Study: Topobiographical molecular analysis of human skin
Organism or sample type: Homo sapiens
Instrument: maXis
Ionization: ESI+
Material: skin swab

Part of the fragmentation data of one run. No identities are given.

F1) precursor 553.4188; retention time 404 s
Ion m/z | 111.1150 | 113.1302 | 125.1337 | 127.1475 | 133.0855 | 134.0891 | 141.0917 | 175.0923 | 177.1114 | 178.1127 | 179.1458 | 183.2095 | 185.0994 | 221.1379 | 222.1408 | 227.2325 | 232.1303 | 244.1595 | 253.1443 | 265.1607 | 266.1663 | 271.2611 | 272.2679 | 283.1747 | 309.1870 | 315.2876 | 316.2880 | 318.2028 | 319.2068 | 327.2020 | 353.2134 | 371.2261 | 372.2300 | 465.3676 | 510.4062 | 537.3478
rel. int. | 64 | 101 | 84 | 111 | 675 | 111 | 52 | 81 | 652 | 103 | 52 | 219 | 49 | 302 | 54 | 88 | 52 | 49 | 60 | 197 | 49 | 315 | 64 | 167 | 71 | 249 | 98 | 51 | 49 | 161 | 68 | 999 | 92 | 64 | 58 | 54

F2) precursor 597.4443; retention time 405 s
Ion m/z | 98.1079 | 127.1519 | 133.0855 | 134.0902 | 141.1590 | 161.1153 | 175.0961 | 177.1114 | 183.2089 | 188.1168 | 188.1495 | 201.0190 | 221.1376 | 222.1408 | 223.1555 | 239.1473 | 265.1646 | 271.2608 | 283.1723 | 309.1932 | 315.2901 | 316.2940 | 317.2957 | 327.1972 | 353.2122 | 371.2295 | 409.3165 | 415.2516 | 416.2573 | 509.4050 | 510.3980 | 553.4312 | 579.4007 | 580.3354 | 595.4276 | 597.4528
rel. int. | 54 | 56 | 637 | 72 | 65 | 68 | 95 | 511 | 146 | 47 | 47 | 72 | 338 | 83 | 54 | 189 | 153 | 225 | 119 | 65 | 164 | 68 | 47 | 83 | 126 | 95 | 95 | 790 | 115 | 68 | 81 | 79 | 59 | 54 | 110 | 999

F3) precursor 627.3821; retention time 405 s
Ion m/z | 93.0681 | 98.9763 | 109.1053 | 115.0526 | 123.0805 | 137.1335 | 139.1477 | 143.0348 | 193.0986 | 210.1145 | 222.1409 | 233.0794 | 250.9442 | 265.1649 | 277.0970 | 297.1627 | 325.1974 | 326.1992 | 337.1026 | 385.2971 | 393.2679 | 411.3680 | 412.3604 | 419.2441 | 429.3781 | 430.2471 | 430.3680 | 439.3565 | 445.3542 | 447.3858 | 456.2407 | 515.3766 | 600.8695 | 618.9020 | 624.4347 | 625.4734
rel. int. | 55 | 65 | 65 | 55 | 57 | 117 | 55 | 60 | 57 | 115 | 63 | 60 | 63 | 76 | 63 | 60 | 999 | 109 | 71 | 60 | 60 | 74 | 98 | 60 | 63 | 71 | 87 | 60 | 57 | 71 | 71 | 60 | 60 | 71 | 150 | 57

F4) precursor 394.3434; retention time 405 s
Ion m/z | 107.0698 | 133.0852 | 151.0954 | 177.1107 | 183.2114 | 195.1220 | 196.1249 | 377.3256 | 378.3275
rel. int. | 41 | 155 | 52 | 86 | 42 | 999 | 120 | 578 | 148

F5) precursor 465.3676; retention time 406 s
Ion m/z | 113.1317 | 131.0922 | 133.0849 | 177.1122 | 178.1168 | 183.2109 | 195.1219 | 221.1369 | 227.2397 | 239.1499 | 271.2643 | 272.2679 | 283.1734 | 284.1772 | 315.2870 | 421.3530 | 436.3687
rel. int. | 73 | 41 | 704 | 314 | 43 | 77 | 104 | 78 | 48 | 58 | 99 | 48 | 999 | 130 | 64 | 82 | 47

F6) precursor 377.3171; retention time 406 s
Ion m/z | 107.0704 | 109.1111 | 127.1482 | 133.0845 | 141.1601 | 177.1136 | 195.1223 | 196.1300 | 271.2591 | 359.2177 | 377.3217
rel. int. | 67 | 41 | 62 | 154 | 44 | 146 | 999 | 109 | 42 | 54 | 115

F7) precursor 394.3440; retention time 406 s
Ion m/z | 133.0849 | 151.0944 | 177.1113 | 195.1224 | 196.1255 | 377.3256 | 378.3274
rel. int. | 186 | 43 | 72 | 999 | 104 | 576 | 199

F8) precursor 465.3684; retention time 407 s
Ion m/z | 113.1313 | 117.0902 | 133.0851 | 134.0895 | 151.0976 | 177.1112 | 178.1080 | 183.2095 | 195.1226 | 221.1357 | 239.1471 | 271.2615 | 283.1748 | 284.1761 | 399.3271 | 421.3477
rel. int. | 44 | 43 | 433 | 62 | 44 | 330 | 63 | 78 | 76 | 82 | 52 | 98 | 999 | 108 | 43 | 46

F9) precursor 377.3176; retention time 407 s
Ion m/z | 107.0706 | 127.1475 | 133.0859 | 134.0880 | 151.0962 | 177.1111 | 183.2089 | 195.1222 | 196.1245 | 227.2370
rel. int. | 66 | 49 | 481 | 41 | 100 | 122 | 40 | 999 | 89 | 49

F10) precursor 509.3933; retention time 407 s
Ion m/z | 107.9450 | 109.1007 | 113.1286 | 117.0886 | 127.1491 | 128.1534 | 131.0663 | 133.0857 | 139.0797 | 177.1105 | 179.1245 | 183.2113 | 184.2133 | 217.1227 | 221.1403 | 222.1443 | 227.2299 | 239.1490 | 249.1930 | 265.1635 | 271.2592 | 272.2716 | 283.1731 | 309.1962 | 315.2893 | 327.1999 | 328.2079 | 351.2537 | 367.3066 | 417.2355 | 421.3486 | 422.3539 | 465.3832 | 480.8159 | 490.3139 | 506.3308
rel. int. | 65 | 120 | 117 | 188 | 125 | 88 | 91 | 976 | 65 | 532 | 65 | 341 | 140 | 65 | 196 | 71 | 102 | 77 | 65 | 105 | 242 | 148 | 282 | 108 | 341 | 999 | 216 | 80 | 85 | 91 | 83 | 83 | 100 | 71 | 71 | 102

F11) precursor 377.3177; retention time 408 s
Ion m/z | 107.0694 | 113.1318 | 127.1470 | 133.0849 | 151.0949 | 177.1122 | 183.2112 | 195.1219 | 196.1254
rel. int. | 55 | 60 | 49 | 303 | 51 | 95 | 42 | 999 | 74

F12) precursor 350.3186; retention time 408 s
Ion m/z | 127.1470 | 133.0850 | 151.0957 | 152.0988 | 271.2602 | 333.2983 | 334.3028
rel. int. | 49 | 142 | 999 | 98 | 59 | 265 | 98

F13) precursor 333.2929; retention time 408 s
Ion m/z | 105.0319 | 106.0366 | 107.0648 | 109.0301 | 113.1295 | 118.9752 | 125.1337 | 127.1482 | 133.0860 | 145.0990 | 149.0596 | 150.0606 | 151.0744 | 151.0952 | 152.0986 | 191.1420 | 217.1466 | 272.2664 | 277.2161 | 297.1421 | 298.2123 | 319.2979 | 325.7120
rel. int. | 284 | 73 | 70 | 58 | 76 | 61 | 61 | 73 | 477 | 70 | 779 | 101 | 67 | 999 | 113 | 61 | 76 | 70 | 61 | 70 | 64 | 52 | 67

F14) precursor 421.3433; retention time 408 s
Ion m/z | 127.1475 | 133.0857 | 177.1111 | 178.1154 | 183.2091 | 195.1228 | 221.1385 | 239.1484 | 240.1531 | 259.1517
rel. int. | 69 | 546 | 175 | 62 | 55 | 152 | 70 | 999 | 148 | 46

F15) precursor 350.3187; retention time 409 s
Ion m/z | 133.0839 | 151.0960 | 152.0988 | 333.2979 | 334.3041
rel. int. | 156 | 999 | 88 | 289 | 85

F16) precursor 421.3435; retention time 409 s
Ion m/z | 89.0594 | 111.1181 | 113.1372 | 117.0884 | 123.0783 | 123.1158 | 131.0876 | 133.0503 | 133.0865 | 147.1200 | 151.0972 | 166.0926 | 175.0975 | 177.1094 | 183.2088 | 184.2171 | 195.1213 | 196.1321 | 197.0863 | 199.1207 | 205.1014 | 221.1384 | 239.1478 | 240.1534 | 241.1645 | 242.1504 | 278.1802 | 292.1628 | 306.2134 | 315.2885 | 377.3239 | 395.2298 | 405.2490
rel. int. | 41 | 43 | 43 | 47 | 47 | 43 | 41 | 45 | 458 | 60 | 125 | 49 | 45 | 253 | 180 | 43 | 138 | 71 | 52 | 43 | 45 | 45 | 999 | 127 | 41 | 43 | 54 | 47 | 41 | 56 | 77 | 41 | 41

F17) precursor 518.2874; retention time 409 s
Ion m/z | 105.0672 | 116.9713 | 133.0870 | 145.0662 | 147.0469 | 148.0427 | 149.0483 | 160.1333 | 166.0926 | 169.1299 | 177.0882 | 183.0117 | 188.1058 | 189.0911 | 191.0739 | 219.1169 | 233.1205 | 234.1167 | 239.0921 | 265.1057 | 275.1675 | 279.1261 | 279.1958 | 293.1785 | 309.1416 | 311.2649 | 321.1736 | 322.1753 | 323.1715 | 384.7430 | 417.2364 | 427.9639 | 483.2579 | 492.1822 | 498.3774 | 515.3666
rel. int. | 129 | 55 | 65 | 180 | 177 | 53 | 59 | 53 | 61 | 55 | 152 | 59 | 68 | 154 | 131 | 57 | 306 | 89 | 74 | 135 | 57 | 59 | 65 | 80 | 116 | 74 | 999 | 220 | 82 | 55 | 106 | 53 | 106 | 53 | 89 | 106

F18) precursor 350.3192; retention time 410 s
Ion m/z | 113.1322 | 133.0865 | 151.0953 | 152.1012 | 183.2101 | 333.2985 | 334.3041
rel. int. | 56 | 148 | 999 | 57 | 54 | 237 | 89

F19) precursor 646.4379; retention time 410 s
Ion m/z | 126.0888 | 138.0910 | 156.1005 | 365.1334 | 418.3744 | 448.3781 | 466.3877 | 467.3927 | 468.3950 | 484.3968 | 485.4050 | 628.4408 | 629.4410
rel. int. | 44 | 179 | 49 | 41 | 43 | 92 | 999 | 341 | 50 | 272 | 73 | 318 | 96

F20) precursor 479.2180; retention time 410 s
Ion m/z | 133.0858 | 177.1127 | 183.2110 | 195.1223 | 221.1387 | 239.1507 | 271.2610 | 277.1516 | 283.1736 | 284.1762 | 315.2840 | 399.3066 | 400.3121 | 465.3782 | 466.3790 | 479.2250
rel. int. | 88 | 116 | 130 | 41 | 48 | 51 | 58 | 59 | 987 | 63 | 74 | 116 | 56 | 999 | 133 | 344

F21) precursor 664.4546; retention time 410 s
Ion m/z | 105.0663 | 107.0874 | 133.0847 | 134.9998 | 139.0984 | 142.0757 | 173.1142 | 184.0756 | 199.0701 | 229.1097 | 243.2096 | 254.1384 | 272.2794 | 273.2152 | 309.2442 | 325.1919 | 343.1406 | 365.1342 | 366.1329 | 401.2207 | 405.3250 | 411.3513 | 419.3315 | 438.7202 | 453.2853 | 455.2388 | 463.3129 | 500.3892 | 521.1382 | 631.4731 | 636.9727 | 644.4911 | 660.5135 | 661.5258 | 662.5020 | 662.9486
rel. int. | 192 | 202 | 202 | 202 | 211 | 269 | 202 | 240 | 279 | 240 | 192 | 231 | 202 | 192 | 202 | 528 | 211 | 999 | 807 | 231 | 192 | 192 | 192 | 307 | 202 | 279 | 202 | 279 | 202 | 240 | 202 | 221 | 759 | 942 | 317 | 269

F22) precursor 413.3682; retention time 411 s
Ion m/z | 105.0684 | 107.0836 | 109.1004 | 112.1200 | 119.0826 | 120.0852 | 123.1187 | 129.0691 | 131.0848 | 133.1018 | 135.1147 | 144.0964 | 145.0979 | 151.1111 | 159.1144 | 173.1298 | 185.1347 | 189.1571 | 201.1635 | 219.1725 | 235.2388 | 255.2069 | 256.2144 | 261.2603 | 273.2159 | 283.2415 | 297.2569 | 301.2491 | 311.2736 | 329.2774 | 367.3354 | 393.3584 | 395.3652 | 396.3708 | 397.3745 | 411.3613
rel. int. | 250 | 68 | 138 | 71 | 78 | 83 | 64 | 63 | 100 | 69 | 72 | 66 | 104 | 81 | 201 | 130 | 60 | 71 | 103 | 61 | 98 | 117 | 64 | 72 | 100 | 66 | 134 | 78 | 64 | 61 | 69 | 89 | 999 | 328 | 86 | 112

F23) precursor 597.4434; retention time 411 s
Ion m/z | 105.0989 | 127.1438 | 128.8821 | 133.0854 | 177.1102 | 183.2093 | 219.1196 | 221.1380 | 222.1421 | 223.1584 | 239.1478 | 243.1507 | 249.1678 | 265.1653 | 271.2608 | 309.1893 | 311.2555 | 315.2877 | 316.2979 | 327.2070 | 353.2150 | 392.6844 | 396.3790 | 413.3773 | 415.2521 | 415.3287 | 415.3773 | 416.2553 | 416.3748 | 417.2556 | 421.3185 | 511.4256 | 553.4306 | 554.4310 | 595.2523 | 595.4114
rel. int. | 91 | 146 | 88 | 826 | 484 | 389 | 95 | 264 | 139 | 88 | 115 | 88 | 88 | 183 | 223 | 159 | 119 | 129 | 122 | 176 | 207 | 129 | 129 | 108 | 999 | 95 | 179 | 132 | 85 | 135 | 88 | 91 | 135 | 169 | 159 | 115

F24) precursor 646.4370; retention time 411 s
Ion m/z | 94.0671 | 95.0851 | 105.0369 | 123.1145 | 137.0636 | 138.0913 | 139.0937 | 149.0578 | 151.1064 | 156.1017 | 164.0822 | 174.1228 | 178.1147 | 183.2080 | 195.0901 | 195.1428 | 197.1139 | 239.0962 | 337.1038 | 339.1123 | 365.1389 | 366.1245 | 382.2161 | 403.2822 | 419.3140 | 423.3492 | 436.3720 | 461.2952 | 466.3868 | 467.3931 | 484.3970 | 485.3976 | 613.4393 | 628.4435 | 629.4422 | 646.4404
rel. int. | 189 | 64 | 89 | 64 | 74 | 140 | 107 | 61 | 59 | 102 | 61 | 92 | 59 | 71 | 66 | 64 | 64 | 69 | 138 | 84 | 143 | 61 | 66 | 71 | 69 | 64 | 61 | 66 | 999 | 469 | 433 | 189 | 61 | 387 | 283 | 82

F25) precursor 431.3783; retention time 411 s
Ion m/z | 105.0692 | 107.0872 | 117.0723 | 123.1158 | 133.0882 | 145.0630 | 146.0849 | 147.0790 | 147.1125 | 149.1296 | 188.1069 | 213.1629 | 215.1828 | 233.1214 | 255.2100 | 258.1029 | 259.2380 | 269.2206 | 274.1822 | 313.2875 | 325.2061 | 329.1945 | 368.2558 | 369.2141 | 383.3636 | 393.3508 | 395.3635 | 396.3715 | 411.2545 | 411.3637 | 412.3616 | 413.3752 | 414.3802 | 429.2874 | 429.3641 | 431.3842
rel. int. | 135 | 100 | 92 | 96 | 108 | 92 | 92 | 92 | 96 | 119 | 111 | 154 | 92 | 288 | 92 | 100 | 96 | 92 | 96 | 138 | 104 | 92 | 104 | 111 | 138 | 123 | 761 | 427 | 96 | 135 | 150 | 999 | 561 | 127 | 311 | 258

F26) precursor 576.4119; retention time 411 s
Ion m/z | 105.0692 | 119.0815 | 123.1136 | 160.1207 | 173.1298 | 261.1077 | 337.1051 | 365.1353 | 366.1552 | 395.3645 | 396.3667 | 413.3756 | 414.3810 | 415.3801 | 556.4484 | 557.4243 | 573.3053 | 573.4625 | 576.4155
rel. int. | 27 | 26 | 28 | 22 | 36 | 23 | 44 | 30 | 25 | 99 | 46 | 546 | 163 | 40 | 41 | 27 | 23 | 34 | 999

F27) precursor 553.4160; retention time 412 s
Ion m/z | 117.0938 | 127.1455 | 131.0671 | 133.0850 | 161.1148 | 173.1508 | 177.1108 | 178.1170 | 181.1953 | 183.2108 | 195.1306 | 211.1358 | 221.1377 | 223.1515 | 228.2390 | 233.0632 | 239.1392 | 265.1614 | 271.2620 | 283.1766 | 288.1597 | 309.1864 | 315.2897 | 327.1964 | 328.2037 | 328.2320 | 353.2180 | 371.2263 | 372.2334 | 373.2311 | 461.2653 | 465.3693 | 485.8378 | 509.4025 | 519.3648 | 551.3525
rel. int. | 63 | 58 | 50 | 489 | 89 | 63 | 631 | 74 | 134 | 158 | 54 | 54 | 143 | 102 | 54 | 54 | 80 | 97 | 171 | 160 | 52 | 89 | 175 | 177 | 82 | 54 | 80 | 999 | 143 | 160 | 54 | 71 | 54 | 91 | 52 | 78

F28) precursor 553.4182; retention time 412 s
Ion m/z | 89.0575 | 117.0886 | 119.0880 | 125.1299 | 127.1470 | 131.0717 | 133.0854 | 134.0902 | 141.1625 | 151.0917 | 163.0739 | 175.0931 | 177.1116 | 178.1138 | 183.2092 | 221.1370 | 229.2584 | 239.1492 | 241.1830 | 246.1548 | 265.1661 | 271.2633 | 283.1719 | 299.2563 | 315.2892 | 316.2889 | 327.1997 | 371.2268 | 372.0734 | 372.1002 | 372.2318 | 373.2305 | 374.2307 | 465.3806 | 510.4100 | 532.2898
rel. int. | 67 | 99 | 62 | 60 | 81 | 102 | 764 | 55 | 53 | 58 | 88 | 97 | 455 | 74 | 115 | 332 | 55 | 95 | 55 | 58 | 143 | 178 | 111 | 58 | 254 | 81 | 106 | 999 | 62 | 55 | 171 | 90 | 60 | 83 | 55 | 58

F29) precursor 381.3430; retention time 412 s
Ion m/z | 103.0559 | 105.0679 | 116.0634 | 117.0672 | 119.0813 | 121.1000 | 123.1172 | 129.0688 | 133.1024 | 139.1453 | 145.0990 | 147.1163 | 157.0986 | 159.1172 | 161.1306 | 163.1455 | 175.1466 | 190.1592 | 195.1178 | 196.1254 | 199.1483 | 207.2117 | 213.1622 | 227.1791 | 229.0748 | 233.2278 | 235.2442 | 241.2000 | 247.1321 | 255.2127 | 261.2517 | 265.1810 | 273.2520 | 275.2709 | 329.1656 | 341.2126
rel. int. | 292 | 415 | 170 | 224 | 313 | 238 | 156 | 177 | 258 | 292 | 999 | 496 | 299 | 612 | 292 | 177 | 258 | 231 | 211 | 265 | 442 | 340 | 353 | 401 | 170 | 435 | 197 | 245 | 279 | 462 | 238 | 156 | 231 | 197 | 177 | 353

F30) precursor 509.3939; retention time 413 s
Ion m/z | 77.9099 | 96.0822 | 107.0832 | 131.0701 | 133.0847 | 134.0883 | 175.0955 | 177.1113 | 178.1140 | 179.1031 | 183.1730 | 183.2069 | 194.0833 | 205.1440 | 210.9134 | 221.1375 | 234.0819 | 239.1470 | 261.1815 | 265.1631 | 271.2616 | 274.1789 | 283.1708 | 309.1877 | 315.2874 | 318.2132 | 327.1996 | 328.2038 | 431.2315 | 457.3792 | 460.3476 | 461.3207 | 466.3820 | 473.3607 | 506.3395 | 507.3556
rel. int. | 62 | 70 | 59 | 64 | 664 | 107 | 59 | 273 | 174 | 72 | 59 | 115 | 64 | 62 | 64 | 110 | 75 | 212 | 62 | 94 | 230 | 67 | 166 | 102 | 145 | 62 | 999 | 236 | 64 | 80 | 67 | 62 | 64 | 99 | 75 | 107

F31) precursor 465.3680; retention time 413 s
Ion m/z | 107.0894 | 113.1305 | 133.0849 | 134.0904 | 141.1648 | 155.0840 | 177.1110 | 178.1136 | 183.2102 | 195.1255 | 221.1363 | 239.1488 | 240.1512 | 271.2639 | 272.2634 | 283.1749 | 283.7052 | 284.1775 | 285.1819 | 315.2865 | 333.2905 | 336.1886 | 350.2332 | 431.3231 | 459.7676
rel. int. | 41 | 41 | 578 | 52 | 43 | 41 | 282 | 73 | 68 | 71 | 117 | 63 | 62 | 76 | 51 | 999 | 46 | 152 | 46 | 68 | 44 | 44 | 41 | 54 | 44

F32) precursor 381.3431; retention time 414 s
Ion m/z | 93.0699 | 105.0678 | 107.0839 | 109.0611 | 109.1013 | 117.0691 | 120.0867 | 123.1145 | 131.0862 | 133.0829 | 133.1019 | 143.0893 | 145.0653 | 145.0999 | 147.1165 | 157.1084 | 159.1130 | 161.1310 | 163.0269 | 164.0770 | 179.1787 | 189.1679 | 191.0374 | 196.1225 | 199.1489 | 201.1620 | 207.2119 | 230.1532 | 241.1932 | 250.0786 | 256.2153 | 275.2784 | 301.2824 | 359.2311 | 379.2365 | 379.2753
rel. int. | 221 | 450 | 418 | 197 | 197 | 401 | 197 | 197 | 369 | 303 | 262 | 336 | 197 | 999 | 418 | 213 | 598 | 246 | 213 | 205 | 221 | 287 | 213 | 336 | 295 | 311 | 287 | 237 | 270 | 213 | 205 | 369 | 311 | 262 | 221 | 246

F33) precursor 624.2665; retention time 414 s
Ion m/z | 105.0331 | 163.0743 | 164.0770 | 221.1179 | 337.1016 | 369.1297 | 370.1338 | 427.1736 | 621.4468 | 622.0264
rel. int. | 263 | 999 | 118 | 87 | 65 | 177 | 111 | 72 | 49 | 73

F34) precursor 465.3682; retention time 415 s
Ion m/z | 93.0679 | 109.1027 | 110.9965 | 127.1526 | 128.1473 | 133.0854 | 134.0865 | 177.1117 | 181.1952 | 183.2114 | 195.1192 | 196.1152 | 221.1422 | 235.2330 | 239.1472 | 265.1590 | 268.1645 | 281.1624 | 283.1746 | 284.1794 | 315.2805 | 316.3043 | 401.1089 | 420.2090 | 427.3180 | 427.3480 | 429.2724 | 447.3698
rel. int. | 43 | 45 | 41 | 50 | 45 | 416 | 59 | 232 | 41 | 79 | 136 | 45 | 75 | 41 | 91 | 111 | 48 | 50 | 999 | 91 | 98 | 45 | 45 | 48 | 41 | 45 | 41 | 41

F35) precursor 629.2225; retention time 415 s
Ion m/z | 105.0332 | 107.0359 | 109.1027 | 119.0865 | 137.1286 | 147.0476 | 163.0732 | 164.0772 | 165.0811 | 171.0121 | 183.1148 | 228.1157 | 245.1486 | 261.1112 | 287.1699 | 297.1761 | 325.1960 | 337.1039 | 381.3496 | 410.3438 | 413.3212 | 419.7404 | 427.3483 | 428.1651 | 428.3605 | 429.3662 | 442.3253 | 443.3504 | 445.3606 | 446.3669 | 447.3734 | 450.3929 | 461.7647 | 577.6844 | 611.4744 | 627.4225
rel. int. | 666 | 208 | 200 | 233 | 217 | 208 | 999 | 300 | 316 | 200 | 233 | 258 | 200 | 250 | 208 | 208 | 275 | 208 | 300 | 291 | 217 | 217 | 466 | 225 | 449 | 258 | 233 | 208 | 300 | 258 | 383 | 341 | 275 | 241 | 250 | 225

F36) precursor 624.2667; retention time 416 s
Ion m/z | 105.0331 | 106.0360 | 119.0841 | 159.1173 | 163.0745 | 164.0773 | 221.1154 | 337.1040 | 369.1338 | 409.3441 | 427.1754 | 427.3573 | 428.3512 | 445.3678 | 446.3717 | 621.4393
rel. int. | 347 | 81 | 65 | 40 | 999 | 141 | 218 | 171 | 164 | 52 | 94 | 174 | 71 | 113 | 77 | 58

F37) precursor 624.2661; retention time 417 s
Ion m/z | 105.0327 | 163.0745 | 164.0764 | 221.1161 | 337.0988 | 369.1329 | 370.1334 | 427.1732 | 427.3561 | 428.1791 | 445.3655 | 621.4446
rel. int. | 263 | 999 | 89 | 180 | 76 | 127 | 48 | 80 | 60 | 41 | 45 | 44

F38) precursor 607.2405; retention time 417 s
Ion m/z | 105.0332 | 107.0874 | 133.0846 | 135.0760 | 139.1054 | 141.1223 | 149.0167 | 155.0816 | 163.0749 | 164.0790 | 169.1970 | 170.1112 | 173.1272 | 221.0487 | 221.1185 | 222.1220 | 247.0851 | 253.0871 | 311.2595 | 321.2349 | 367.1371 | 369.1299 | 369.1643 | 412.3680 | 427.1686 | 427.3560 | 442.3548 | 445.3637 | 485.7545 | 565.3362 | 573.4490 | 589.4146 | 591.3997 | 603.4059 | 604.4042 | 605.3754
rel. int. | 554 | 73 | 78 | 67 | 65 | 59 | 59 | 65 | 999 | 243 | 62 | 62 | 59 | 62 | 203 | 65 | 65 | 70 | 92 | 67 | 70 | 73 | 59 | 59 | 95 | 59 | 59 | 92 | 70 | 78 | 59 | 92 | 62 | 70 | 119 | 78

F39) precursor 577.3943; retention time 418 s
Ion m/z | 107.0469 | 175.1500 | 261.1077 | 261.2595 | 285.1690 | 303.1809 | 337.1063 | 339.2131 | 385.2229 | 397.3458 | 398.3503 | 399.3529 | 415.3519 | 441.2904 | 496.3645 | 501.3194 | 513.3837 | 575.4110
rel. int. | 52 | 71 | 52 | 58 | 50 | 48 | 51 | 48 | 47 | 999 | 304 | 63 | 94 | 48 | 43 | 45 | 46 | 773

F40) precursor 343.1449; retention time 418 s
Ion m/z | 105.0326 | 106.0362 | 163.0737 | 164.0794 | 209.1874 | 241.2128 | 261.2586 | 273.2545 | 277.2722 | 289.2542 | 301.1367 | 302.1375 | 304.2403 | 310.2413 | 334.2239 | 341.2991
rel. int. | 455 | 47 | 999 | 171 | 43 | 45 | 51 | 41 | 47 | 73 | 126 | 41 | 41 | 47 | 41 | 49
